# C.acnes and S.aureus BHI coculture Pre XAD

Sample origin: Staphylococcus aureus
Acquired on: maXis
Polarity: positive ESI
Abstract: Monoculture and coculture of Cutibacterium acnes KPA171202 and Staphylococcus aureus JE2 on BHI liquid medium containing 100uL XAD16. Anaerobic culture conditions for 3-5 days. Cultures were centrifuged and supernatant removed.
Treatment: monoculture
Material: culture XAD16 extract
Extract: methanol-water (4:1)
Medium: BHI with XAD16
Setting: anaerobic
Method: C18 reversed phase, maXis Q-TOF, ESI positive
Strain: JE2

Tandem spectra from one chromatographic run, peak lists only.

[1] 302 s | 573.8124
mz  Rel. Int.
171.1522  0.47
195.1171  0.05
199.1486  0.22
200.1541  0.04
215.1431  0.07
217.1391  0.11
227.1084  0.10
229.1302  0.05
245.1335  0.09
342.1877  0.05
344.1897  0.18
425.1934  0.06
425.2247  0.09
426.2292  0.33
426.7315  0.15
427.2373  0.05
455.2810  0.09
474.7572  1.00
475.2582  0.49
475.7231  0.10
475.7598  0.18
476.2595  0.05

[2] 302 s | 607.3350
mz  Rel. Int.
133.0635  0.04
136.0761  0.08
155.0826  0.06
183.1504  0.09
185.1668  0.10
211.1478  0.03
213.0888  0.12
213.1617  0.13
217.1356  0.06
230.1163  1.00
231.1186  0.11
245.1296  0.07
252.1375  0.06
337.2280  0.22
338.2320  0.05
365.2243  0.16
366.2268  0.03
376.2289  0.03
399.2063  0.04
581.3530  0.03
594.3387  0.05

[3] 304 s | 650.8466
mz  Rel. Int.
133.0606  0.04
173.1280  0.11
183.1482  0.07
201.1230  0.31
213.0863  0.10
217.1324  0.05
230.1129  1.00
231.1153  0.12
244.1311  0.04
245.1282  0.04
252.1326  0.06
300.1913  0.23
301.1944  0.04
337.2228  0.19
338.2275  0.04
365.2172  0.18
366.2224  0.04
399.2022  0.03
463.2562  0.04
594.3241  0.11
595.3295  0.04
609.3409  0.09

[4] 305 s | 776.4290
mz  Rel. Int.
197.1307  0.04
230.1155  0.11
245.1165  1.00
246.1219  0.12
279.0939  0.04
296.1998  0.07
331.1683  0.10
342.1874  0.05
351.2106  0.04
395.2729  0.06
455.2734  0.05
472.2983  0.05
496.3158  0.06
583.3344  0.23
584.3387  0.07
626.3102  0.05
626.3596  0.08
707.4201  0.09
708.4209  0.07
725.4376  0.24
726.3788  0.05
726.4340  0.08

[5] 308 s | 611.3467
mz  Rel. Int.
169.1342  0.08
197.1283  0.15
209.0920  0.04
245.1133  1.00
246.1162  0.12
296.1968  0.18
342.1816  0.10
355.1620  0.05
395.2655  0.09
427.2696  0.04
455.2660  0.10
472.2924  0.04
492.3189  0.06
555.3303  0.03
583.3253  0.18
584.3303  0.06

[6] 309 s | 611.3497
mz  Rel. Int.
120.0805  0.04
169.1325  0.06
197.1271  0.15
199.1437  0.05
227.1022  0.05
229.1537  0.06
242.1496  0.04
245.1126  1.00
246.1162  0.13
296.1952  0.21
297.1992  0.04
342.1809  0.12
344.1841  0.03
355.1616  0.04
395.2646  0.08
427.2685  0.04
455.2634  0.13
456.2666  0.03
472.2905  0.05
492.3142  0.05
583.3224  0.18
584.3248  0.06

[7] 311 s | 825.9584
mz  Rel. Int.
199.1068  0.06
227.1030  0.22
229.1180  0.05
230.1137  0.14
296.1972  0.10
331.1610  0.14
344.1812  1.00
345.1846  0.18
395.2648  0.10
430.2295  0.07
455.2622  0.05
472.2400  0.05
496.3128  0.07
583.3219  0.32
584.3254  0.12
608.3399  0.07
626.3495  0.16
707.4078  0.23
708.4050  0.11
725.4176  0.61
726.4216  0.25
727.4225  0.05

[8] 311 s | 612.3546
mz  Rel. Int.
120.0816  0.12
171.1500  0.53
197.1283  0.21
199.1099  0.27
199.1450  0.96
217.1354  0.12
227.1040  0.57
229.1194  0.19
245.1149  1.00
246.1169  0.13
296.1960  0.23
298.2163  0.14
342.1812  0.34
344.1833  0.76
345.1864  0.15
395.2663  0.12
427.2714  0.13
455.2679  0.31
472.2946  0.11
555.3321  0.12
583.3270  0.67
584.3295  0.23

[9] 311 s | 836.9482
mz  Rel. Int.
197.1282  0.11
215.1395  0.12
227.1037  0.21
229.1559  0.10
230.1142  0.73
231.1127  0.10
244.1294  0.09
245.1184  0.09
296.1987  0.12
331.1617  0.54
344.1835  1.00
345.1849  0.18
360.1942  0.10
395.2639  0.14
397.2429  0.12
496.3125  0.10
583.3228  0.17
626.3503  0.12
707.4121  0.15
725.4225  0.36
726.4300  0.15
836.9520  0.12

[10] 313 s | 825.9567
mz  Rel. Int.
199.1077  0.08
227.1024  0.17
230.1140  0.16
244.1295  0.09
296.1976  0.10
331.1600  0.12
344.1815  1.00
345.1841  0.14
395.2638  0.11
397.2473  0.06
430.2282  0.06
455.2641  0.07
472.2416  0.06
496.3113  0.07
583.3253  0.34
584.3267  0.12
626.3492  0.16
627.3547  0.06
707.4052  0.26
708.4032  0.11
725.4147  0.54
726.4175  0.24

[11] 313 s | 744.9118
mz  Rel. Int.
169.1334  0.42
170.1360  0.04
197.1279  0.11
229.1555  1.00
230.1580  0.14
310.2116  0.05
338.1350  0.30
339.1369  0.06
367.2338  0.04
409.2085  0.39
410.2118  0.08
437.2041  0.65
438.2074  0.17
526.8198  0.07
527.3220  0.04
550.2902  0.19
551.2932  0.07
607.3148  0.10
624.8840  0.11
625.3796  0.11
686.4002  0.11
687.4053  0.04

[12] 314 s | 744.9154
mz  Rel. Int.
169.1329  0.46
170.1365  0.05
197.1275  0.10
229.1545  1.00
230.1572  0.14
310.2105  0.05
338.1334  0.33
339.1384  0.04
367.2339  0.04
409.2068  0.37
410.2083  0.08
437.2026  0.63
438.2078  0.14
526.8177  0.05
530.2978  0.05
550.2855  0.18
551.2908  0.05
607.3078  0.08
624.8750  0.11
625.3711  0.08
686.3972  0.09
687.3980  0.05

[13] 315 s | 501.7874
mz  Rel. Int.
120.0804  0.09
127.0881  0.06
136.0746  0.29
155.0800  0.21
183.1471  0.08
185.1643  0.47
186.1669  0.07
211.1415  0.09
213.1596  0.30
214.1580  0.05
217.1322  0.24
229.1535  1.00
230.1582  0.11
233.1267  0.14
245.1271  0.37
261.1217  0.14
263.1341  0.07
286.1767  0.20
337.2210  0.05
383.2268  0.32
384.2272  0.07
399.2027  0.17

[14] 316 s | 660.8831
mz  Rel. Int.
169.1338  0.11
197.1280  0.20
199.1075  0.19
227.1025  0.47
228.1067  0.05
229.1181  0.15
245.1236  0.06
247.1309  0.09
296.1978  0.30
326.1716  0.07
342.1821  0.11
344.1820  1.00
345.1844  0.17
367.2718  0.05
395.2649  0.19
454.2247  0.06
455.2639  0.14
472.2932  0.04
492.3165  0.07
555.3295  0.05
583.3243  0.30
584.3257  0.09

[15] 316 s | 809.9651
mz  Rel. Int.
263.1391  0.13
360.1905  1.00
361.1937  0.21
459.2590  0.05
638.3501  0.03

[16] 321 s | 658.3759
mz  Rel. Int.
120.0803  0.04
169.1313  0.05
183.1481  0.05
211.1421  0.09
217.1314  0.07
227.1019  0.06
245.1118  1.00
246.1148  0.15
308.2000  0.05
332.1423  0.05
342.1797  0.19
344.1812  0.06
358.2128  0.05
427.2662  0.05
455.2633  0.12
472.2891  0.07
486.2663  0.05
555.3267  0.05
583.3237  0.31
584.3285  0.11
638.3535  0.06
655.3851  0.07

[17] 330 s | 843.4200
mz  Rel. Int.
169.1364  0.01
215.1401  0.01
229.1545  0.01
245.1154  0.01
407.2208  0.01
437.2086  0.01
504.2875  0.01
603.3420  0.07
604.3417  0.03
744.3617  0.06
745.3671  0.02
746.3444  0.01
746.3831  0.01
843.4138  1.00

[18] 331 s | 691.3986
mz  Rel. Int.
199.1118  0.27
211.1470  0.31
215.1395  0.67
227.1026  0.64
229.1541  0.50
244.1289  0.48
245.1260  0.35
272.1635  0.52
340.1514  0.27
342.1826  0.27
343.1834  0.23
344.1825  0.80
345.1873  0.33
363.2021  0.24
385.2494  0.23
393.2505  0.42
411.1885  0.41
455.2686  0.41
472.2979  0.31
478.2686  0.39
583.3304  1.00
584.3309  0.44

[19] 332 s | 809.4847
mz  Rel. Int.
229.1523  0.03
245.1179  0.04
342.1873  0.07
376.2254  0.08
473.2777  1.00
474.2807  0.30
475.2830  0.06
572.3422  0.05
573.3417  0.03
638.3618  0.03
751.4371  0.04

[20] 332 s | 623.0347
mz  Rel. Int.
230.1163  0.05
289.9474  0.07
290.9332  0.04
329.9585  0.05
331.9567  0.11
351.9623  0.05
353.9542  0.04
393.9729  0.18
413.9783  0.14
415.9758  0.12
455.9900  0.19
457.9860  0.05
475.9957  0.20
477.9910  0.36
478.9926  0.05
540.0079  0.97
541.0106  0.11
558.0192  0.31
623.0336  1.00

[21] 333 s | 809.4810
mz  Rel. Int.
229.1536  0.04
245.1267  0.04
342.1821  0.07
360.1908  0.03
376.2182  0.09
473.2772  1.00
474.2831  0.27
475.2687  0.04
475.3043  0.06
572.3372  0.04
573.3552  0.03
638.3549  0.03
751.4229  0.04

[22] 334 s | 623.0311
mz  Rel. Int.
289.9493  0.04
331.9588  0.09
351.9619  0.05
353.9579  0.04
373.9757  0.04
393.9716  0.14
413.9819  0.08
415.9746  0.11
455.9890  0.15
457.9765  0.05
475.9982  0.15
477.9905  0.27
478.9793  0.05
540.0075  0.75
541.0114  0.08
558.0215  0.25
623.0335  1.00

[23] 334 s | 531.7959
mz  Rel. Int.
116.0710  0.05
126.0563  0.05
126.0931  0.04
155.0825  0.09
169.1327  0.14
183.1137  0.09
183.1472  0.06
195.1136  0.06
211.1426  0.10
215.1395  1.00
216.1434  0.10
229.1546  0.27
230.1098  0.05
230.1579  0.04
263.1371  0.04
272.1595  0.07
275.1759  0.08
284.1294  0.05
308.1602  0.03
308.1948  0.08
391.2309  0.08
409.2427  0.10

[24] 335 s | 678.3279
mz  Rel. Int.
167.0809  0.10
185.0943  0.07
199.0722  0.26
212.1017  0.23
229.1547  1.00
230.1570  0.15
242.1114  0.06
244.1299  0.07
245.1253  0.06
270.1071  0.13
309.1466  0.04
309.1599  0.05
314.1492  0.05
343.1949  0.04
436.1935  0.04
440.2505  0.19
441.2655  0.05
516.2089  0.05
534.2167  0.23
535.2183  0.07
619.3032  0.04
647.2927  0.12

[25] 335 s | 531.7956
mz  Rel. Int.
155.0803  0.06
169.1339  0.07
170.1336  0.04
183.1121  0.21
183.1486  0.06
184.1557  0.06
195.1193  0.04
211.1095  0.05
215.1386  1.00
216.1416  0.10
229.1550  0.31
230.1119  0.11
230.1601  0.05
244.1270  0.05
272.1606  0.07
273.1693  0.04
275.1707  0.06
308.1948  0.12
312.1910  0.05
391.2341  0.13
409.2525  0.10
426.2647  0.05

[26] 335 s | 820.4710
mz  Rel. Int.
183.1487  0.32
211.1438  0.35
215.1400  0.37
217.1212  0.10
229.1582  0.20
244.1303  0.10
245.1164  0.18
272.1653  0.15
326.2081  0.12
344.1829  0.15
360.1997  0.22
376.2212  0.09
385.2462  0.22
409.2056  0.14
437.2047  0.30
473.2784  1.00
474.2804  0.27
495.2609  0.10
550.2891  0.28
581.3733  0.12
607.3159  0.15
820.4753  0.10

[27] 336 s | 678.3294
mz  Rel. Int.
167.0821  0.11
183.1495  0.11
185.0912  0.07
199.0698  0.22
212.1023  0.20
229.1554  1.00
230.1120  0.09
230.1560  0.14
242.1143  0.05
244.1298  0.19
245.1211  0.05
270.1044  0.09
309.1490  0.07
341.1824  0.09
343.1954  0.06
419.1896  0.06
440.2531  0.21
441.2560  0.06
516.2117  0.06
534.2167  0.23
535.2226  0.07
647.3059  0.15

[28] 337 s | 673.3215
mz  Rel. Int.
147.0772  0.14
183.1483  0.04
197.1322  0.03
217.1306  0.04
227.1014  0.09
229.1496  0.07
244.1287  1.00
245.1321  0.12
267.1325  0.26
268.1309  0.03
473.2744  0.03

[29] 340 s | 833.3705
mz  Rel. Int.
136.0738  0.10
185.0932  0.12
197.1278  0.05
215.1386  0.04
225.1235  0.05
229.1523  0.06
242.1158  0.04
244.1238  0.03
245.1252  0.04
260.1226  1.00
261.1208  0.10
326.2094  0.06
340.1468  0.34
341.1499  0.09
383.1924  0.16
411.1873  0.44
412.1890  0.11
423.1842  0.05
546.2548  0.05
574.2416  0.06

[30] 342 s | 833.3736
mz  Rel. Int.
136.0765  0.29
169.1329  0.11
185.0928  0.22
197.1330  0.16
211.1494  0.10
215.1411  0.15
229.1594  0.34
230.1180  0.15
244.1384  0.19
245.1197  0.21
260.1247  1.00
261.1251  0.22
326.2034  0.18
340.1547  0.36
341.1512  0.11
342.1804  0.11
360.1976  0.13
383.1951  0.13
411.1895  0.47
412.1778  0.14
574.2607  0.12
583.3250  0.10

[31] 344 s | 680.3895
mz  Rel. Int.
147.0796  0.14
169.1338  0.14
183.1535  0.08
207.1196  0.04
211.1431  0.12
214.1390  0.05
215.1414  0.06
227.1027  0.04
229.1578  0.16
230.1108  0.07
240.1450  0.04
241.1526  0.04
244.1325  1.00
245.1281  0.14
246.1346  0.04
325.1493  0.04
327.2268  0.05
338.2083  0.15
355.2154  0.04
392.1607  0.04
440.2550  0.06
473.2914  0.06

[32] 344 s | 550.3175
mz  Rel. Int.
120.0814  0.16
144.1030  0.09
181.0938  0.08
183.1493  0.32
197.1323  0.13
199.1104  0.07
209.0932  0.15
211.1455  0.09
217.1357  0.09
225.1300  0.07
226.1222  0.23
227.1031  0.16
229.1562  1.00
230.1167  0.14
230.1596  0.11
245.1132  0.23
322.1807  0.09
342.1781  0.22
344.1863  0.08
405.1731  0.08
427.2695  0.07
455.2681  0.10

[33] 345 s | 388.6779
mz  Rel. Int.
119.0486  0.03
129.0702  0.04
136.0766  0.59
137.0793  0.03
141.0647  0.04
159.0765  0.05
185.0927  0.14
187.0722  0.05
197.1297  0.88
198.1331  0.10
203.1047  1.00
204.1085  0.08
207.1175  0.03
225.1257  0.45
226.1296  0.06
229.1242  0.04
257.1177  0.03
312.1549  0.06
340.1517  0.48
341.1541  0.10
383.1909  0.04

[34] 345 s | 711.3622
mz  Rel. Int.
120.0780  0.08
195.1166  0.07
212.1409  0.10
226.1158  0.08
229.1541  0.08
278.1527  0.12
295.1841  0.07
314.1349  0.07
323.1722  0.24
331.1571  0.21
332.1640  0.06
391.2405  0.10
411.1968  0.09
419.2271  0.07
428.2143  1.00
429.2197  0.24
526.2766  0.11
599.3186  0.14
617.3245  0.11
673.3403  0.21
674.3417  0.08
698.3948  0.16

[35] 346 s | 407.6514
mz  Rel. Int.
120.0773  0.10
129.1065  0.08
197.1285  1.00
204.1413  0.19
213.1575  0.09
225.1297  0.12
229.0630  0.07
229.1485  0.08
238.0814  0.11
247.0889  0.13
272.0838  0.07
280.0892  0.08
289.1597  0.09
294.1352  0.10
298.1193  0.07
316.1066  0.08
324.1184  0.12
364.1279  0.23
365.1382  0.07
370.1024  0.08
405.1689  0.08
406.1214  0.13

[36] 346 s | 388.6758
mz  Rel. Int.
106.0512  0.04
119.0498  0.05
129.0662  0.04
136.0770  0.75
137.0780  0.07
141.0665  0.04
159.0768  0.09
185.0925  0.10
187.0709  0.05
197.1291  1.00
198.1334  0.11
203.1033  0.98
204.1068  0.08
207.1119  0.04
225.1241  0.50
226.1306  0.05
229.1064  0.05
312.1570  0.06
340.1529  0.49
341.1549  0.08
366.1708  0.04
383.1974  0.03

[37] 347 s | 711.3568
mz  Rel. Int.
209.0934  0.06
212.1408  0.12
226.1221  0.10
229.1564  0.16
278.1499  0.08
294.1826  0.06
296.1654  0.09
314.1409  0.06
323.1730  0.20
331.1622  0.24
391.2390  0.06
428.2143  1.00
429.2172  0.18
526.2741  0.09
575.2829  0.08
599.3231  0.13
617.3303  0.07
673.3425  0.20
674.3406  0.06
698.3901  0.14
699.3889  0.07
709.3218  0.08

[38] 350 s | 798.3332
mz  Rel. Int.
197.1232  0.07
213.0709  0.07
225.1121  0.07
229.1521  0.12
230.1161  0.59
231.1186  0.12
243.1479  0.08
244.1286  0.07
245.1280  0.08
326.1660  0.06
329.1723  0.07
335.1250  0.07
354.1577  0.22
355.1448  0.07
439.2490  0.14
440.2372  0.06
459.1925  0.17
467.2366  0.18
468.2545  0.14
566.3290  0.06
711.2880  0.10
798.3278  1.00

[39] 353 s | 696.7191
mz  Rel. Int.
148.0626  0.06
197.1255  0.06
201.1195  0.18
217.1290  0.12
227.1008  0.07
229.1610  0.09
230.1211  0.06
245.1122  1.00
246.1240  0.12
314.1744  0.08
342.1765  0.19
343.1716  0.06
427.2827  0.06
455.2616  0.20
472.2939  0.09
473.2697  0.28
474.2682  0.08
486.2733  0.06
555.2996  0.06
583.3206  0.32
584.3202  0.09
638.3490  0.11

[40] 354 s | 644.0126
mz  Rel. Int.
155.0800  0.11
183.1557  0.11
229.1530  0.27
230.1576  0.11
243.1292  0.10
244.1238  0.14
245.0771  0.11
258.1035  0.11
266.1076  0.24
267.1106  0.12
349.1319  0.10
349.1560  0.10
351.2040  0.25
373.2009  0.11
389.1774  0.23
417.1651  0.27
418.1695  0.11
435.1788  0.12
462.2306  0.17
532.2328  1.00
533.2314  0.23
642.3129  0.11

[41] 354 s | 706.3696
mz  Rel. Int.
136.0761  0.05
183.1489  0.06
211.1460  0.05
213.0878  0.08
229.1529  0.04
230.1154  1.00
231.1185  0.10
245.1241  0.05
312.1568  0.10
337.2255  0.20
365.2187  0.20
366.2296  0.06
383.2295  0.21
384.2357  0.05
399.2108  0.04
411.2223  0.35
412.2307  0.07
574.2887  0.08
581.3563  0.04
594.3285  0.15
595.3143  0.04
609.3369  0.15

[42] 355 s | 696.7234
mz  Rel. Int.
120.0756  0.08
200.1447  0.08
201.1303  0.13
217.1174  0.16
227.1066  0.09
229.1555  0.37
230.1138  0.10
244.1293  0.13
245.1182  1.00
246.1185  0.25
267.1335  0.16
308.1988  0.08
342.1845  0.16
358.2122  0.11
428.2650  0.08
455.2575  0.11
455.2866  0.14
456.2659  0.08
472.3078  0.08
583.3389  0.26
584.3364  0.11
638.3806  0.10

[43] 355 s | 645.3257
mz  Rel. Int.
143.0884  0.03
187.1011  0.03
204.1110  0.03
215.1357  0.05
217.1305  0.03
229.1599  0.05
230.1185  0.04
245.1180  0.03
283.1545  0.04
348.1510  0.08
349.1594  0.10
350.1539  0.04
389.1913  0.14
417.1745  0.12
418.1812  0.04
435.1820  0.09
462.2225  0.11
463.2412  0.05
531.2253  0.03
532.2308  0.45
533.2419  0.13
645.3223  1.00

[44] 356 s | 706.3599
mz  Rel. Int.
213.0912  0.10
217.1334  0.05
229.1532  0.06
230.1118  1.00
231.1133  0.12
245.1299  0.12
294.1528  0.05
312.1467  0.10
337.2219  0.19
365.2137  0.21
366.2177  0.05
383.2253  0.24
384.2284  0.06
399.2079  0.06
411.2217  0.33
412.2247  0.08
574.2844  0.12
581.3391  0.05
594.3254  0.15
595.3193  0.06
609.3418  0.17
610.3348  0.06

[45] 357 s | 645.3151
mz  Rel. Int.
136.0743  0.05
152.0709  0.06
183.1507  0.06
199.1030  0.05
209.0909  0.07
211.1360  0.07
215.1335  0.06
223.1027  0.05
227.0997  0.07
229.1567  0.23
231.1108  0.05
234.1041  0.05
244.1284  0.09
245.1159  0.10
349.1551  0.12
350.1415  0.05
417.1725  0.11
435.1765  0.08
462.2448  0.10
532.2391  0.60
533.2339  0.09
645.3222  1.00

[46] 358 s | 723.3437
mz  Rel. Int.
146.0794  0.07
212.1013  0.22
229.1541  1.00
230.1132  0.06
230.1581  0.13
245.1232  0.06
261.1088  0.05
289.1027  0.17
309.1441  0.06
343.1941  0.04
360.1413  0.16
361.1459  0.04
379.1935  0.04
419.1879  0.04
439.2874  0.16
440.2447  0.32
441.2526  0.08
534.2180  0.15
535.2219  0.05
619.3090  0.05
719.3622  0.04
720.3602  0.08

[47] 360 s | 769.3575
mz  Rel. Int.
167.0852  0.03
183.1471  0.03
211.1470  0.02
213.0874  0.03
226.1281  0.03
229.1575  0.08
230.1580  0.02
244.1339  0.04
245.1161  0.03
263.1385  0.03
274.0923  0.02
302.1482  0.02
344.1799  0.03
360.1932  0.02
365.2161  0.02
491.1635  0.02
534.2203  0.02
626.3001  0.03
627.3021  0.02
672.3050  0.08
673.3011  0.03
769.3532  1.00

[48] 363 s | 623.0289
mz  Rel. Int.
269.9386  0.04
289.9446  0.05
331.9564  0.09
351.9631  0.07
353.9590  0.04
393.9728  0.22
395.9673  0.04
413.9790  0.16
415.9748  0.13
455.9900  0.17
457.9885  0.05
475.9962  0.19
477.9919  0.37
540.0087  0.93
541.0120  0.11
558.0209  0.35
559.0250  0.05
623.0354  1.00

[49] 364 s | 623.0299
mz  Rel. Int.
125.9899  0.04
269.9360  0.04
287.9489  0.04
289.9425  0.09
290.9275  0.04
291.9385  0.05
331.9531  0.10
351.9619  0.08
393.9703  0.21
411.9868  0.04
413.9765  0.12
415.9733  0.11
455.9867  0.19
457.9815  0.05
475.9938  0.21
477.9897  0.35
478.9809  0.05
540.0065  0.96
541.0073  0.11
558.0178  0.28
559.0253  0.04
623.0346  1.00

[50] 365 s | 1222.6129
mz  Rel. Int.
229.1555  0.07
230.1225  0.06
245.1151  0.07
266.0486  0.04
341.1840  0.04
344.1913  0.05
383.1601  0.04
383.2076  0.07
383.2339  0.08
384.2347  0.07
411.2278  0.03
428.2249  0.04
440.1863  0.03
440.2494  0.12
584.3361  0.03
604.3027  0.05
627.3480  0.07
628.3463  0.06
636.2907  0.03
637.3225  0.05
769.3693  0.05
1222.6178  1.00

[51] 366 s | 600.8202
mz  Rel. Int.
133.0851  0.14
155.0838  0.21
183.1494  0.29
211.1429  0.53
217.1337  0.28
229.1546  1.00
230.1099  0.12
230.1606  0.16
245.1328  0.44
247.1182  0.35
266.1487  0.12
273.1346  0.10
275.1127  0.34
286.1754  0.23
312.1567  0.21
326.2106  0.15
360.1895  0.27
383.2245  0.82
384.2248  0.29
399.1978  0.15
411.2223  0.30
530.2958  0.13

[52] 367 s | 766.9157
mz  Rel. Int.
169.1331  0.20
197.1274  0.13
199.1052  0.12
227.1004  0.31
229.1214  0.09
245.1109  0.08
296.1899  0.11
310.1406  0.19
342.1790  0.14
344.1797  1.00
345.1790  0.21
381.2154  0.40
409.2087  0.80
410.2154  0.22
455.2629  0.17
480.2694  0.26
508.2800  0.86
509.2713  0.27
583.3167  0.60
584.3232  0.23
607.3480  0.38
608.3456  0.09

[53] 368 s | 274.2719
mz  Rel. Int.
102.0943  0.20
106.0886  0.76
108.0573  0.08
129.0732  0.11
154.0588  0.10
157.0858  0.07
184.0791  0.14
188.0783  0.08
202.0900  0.10
203.0771  0.06
228.2343  0.07
230.1194  0.07
230.2421  0.20
231.0818  0.10
240.0561  0.07
255.2514  0.09
256.2671  1.00
257.2717  0.25

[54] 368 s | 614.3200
mz  Rel. Int.
101.0630  0.04
116.0712  0.09
133.0794  0.05
183.1489  0.57
184.1555  0.08
194.0566  0.16
197.1297  0.04
209.1034  0.05
211.1434  0.37
212.1471  0.06
229.1531  0.12
243.1187  0.06
245.1152  0.07
261.1380  1.00
262.1456  0.15
263.1410  0.04
287.1215  0.04
289.1274  0.42
290.1400  0.11
296.1367  0.04
326.2084  0.12
386.1884  0.10

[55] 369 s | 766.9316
mz  Rel. Int.
169.1363  0.18
227.1047  0.35
229.1143  0.10
247.1326  0.08
268.2010  0.11
310.1377  0.14
342.1776  0.11
344.1856  1.00
345.1929  0.17
381.2214  0.30
382.2297  0.09
409.2077  0.73
410.2155  0.18
455.2671  0.17
480.2718  0.26
508.2793  0.94
509.2828  0.29
583.3180  0.54
584.3222  0.20
607.3380  0.26
608.3519  0.15
682.4092  0.08

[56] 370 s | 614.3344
mz  Rel. Int.
116.0686  0.08
120.0791  0.05
133.0867  0.06
136.0763  0.03
166.0759  0.04
183.1511  0.35
184.1378  0.05
184.1561  0.06
194.0549  0.10
211.1463  0.38
212.1484  0.04
229.1574  0.13
244.1220  0.03
261.1378  1.00
262.1365  0.14
263.1386  0.04
289.1337  0.29
290.1390  0.07
326.1931  0.10
386.1904  0.05
499.2585  0.03

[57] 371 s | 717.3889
mz  Rel. Int.
169.1339  0.12
197.1243  0.04
229.1534  0.05
245.1126  1.00
246.1153  0.16
292.1252  0.05
310.1337  0.08
342.1790  0.09
381.2155  0.17
382.2127  0.05
409.2051  0.41
410.1971  0.07
410.2334  0.07
455.2562  0.12
480.2741  0.10
508.2708  0.38
509.2673  0.12
583.3132  0.34
584.3118  0.16
607.3398  0.12
608.3398  0.06
682.3856  0.06

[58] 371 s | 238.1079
mz  Rel. Int.
103.0537  0.23
104.0589  0.04
118.0616  0.03
120.0827  1.00
121.0851  0.12
122.0895  0.06
124.1080  0.04
129.0603  0.03
129.1086  0.04
136.1097  0.03
149.0620  0.06
165.0683  0.03
166.0847  0.04
171.9939  0.03
181.0696  0.03
191.0396  0.03
192.0953  0.09
204.0743  0.04

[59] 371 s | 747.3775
mz  Rel. Int.
187.1034  0.06
215.1407  0.06
227.1042  0.08
229.1569  0.21
230.1618  0.08
233.1315  1.00
234.1287  0.09
244.1282  0.06
245.1167  0.09
261.1252  0.52
262.1299  0.09
279.1352  0.08
300.1617  0.11
344.1883  0.08
365.1909  0.07
372.2017  0.10
376.1686  0.09
376.2002  0.21
469.2435  0.13
509.2617  0.06
622.0564  0.07
744.3689  0.06

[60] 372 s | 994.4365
mz  Rel. Int.
229.1671  0.12
233.1324  0.32
245.1082  0.08
261.1285  0.78
262.1327  0.16
279.1329  0.16
280.1216  0.08
359.1296  0.27
376.1197  0.08
376.1920  1.00
377.1915  0.22
478.1963  0.11
489.2860  0.16
506.1919  0.31
522.2417  0.10
574.2592  0.18
591.2750  0.16
619.2800  0.57
620.2739  0.13
620.3081  0.11
879.3798  0.21
881.4003  0.08

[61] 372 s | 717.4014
mz  Rel. Int.
169.1357  0.16
197.1295  0.05
245.1172  1.00
246.1214  0.10
310.1456  0.13
342.1856  0.12
355.1721  0.06
381.2205  0.20
382.2245  0.06
409.2154  0.45
410.2159  0.09
455.2757  0.12
472.3040  0.06
480.2874  0.13
508.2858  0.40
509.2870  0.09
555.3447  0.06
583.3344  0.38
584.3378  0.16
607.3577  0.10
608.3652  0.05
682.4036  0.06

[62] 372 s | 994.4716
mz  Rel. Int.
183.1444  0.14
233.1322  0.41
244.0929  0.18
245.1184  0.14
261.1252  0.93
262.1257  0.23
263.1428  0.13
359.1227  0.29
376.1895  1.00
377.1906  0.25
460.1872  0.15
489.2884  0.26
506.1752  0.32
574.2380  0.17
591.2791  0.22
601.2520  0.14
602.2608  0.16
619.2734  0.81
620.2721  0.27
638.3386  0.15
879.3890  0.26
880.4184  0.15

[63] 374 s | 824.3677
mz  Rel. Int.
212.0989  0.22
217.0876  0.13
229.1505  1.00
230.1553  0.16
274.0831  0.11
275.1071  0.08
288.1010  0.12
288.1310  0.14
376.1619  0.11
440.2346  0.46
440.2667  0.40
441.2561  0.14
473.1593  0.15
473.1746  0.16
491.1771  0.60
492.1845  0.16
534.2128  0.22
562.1613  0.15
562.2310  0.31
563.2054  0.10
647.2173  0.10
647.2984  0.19
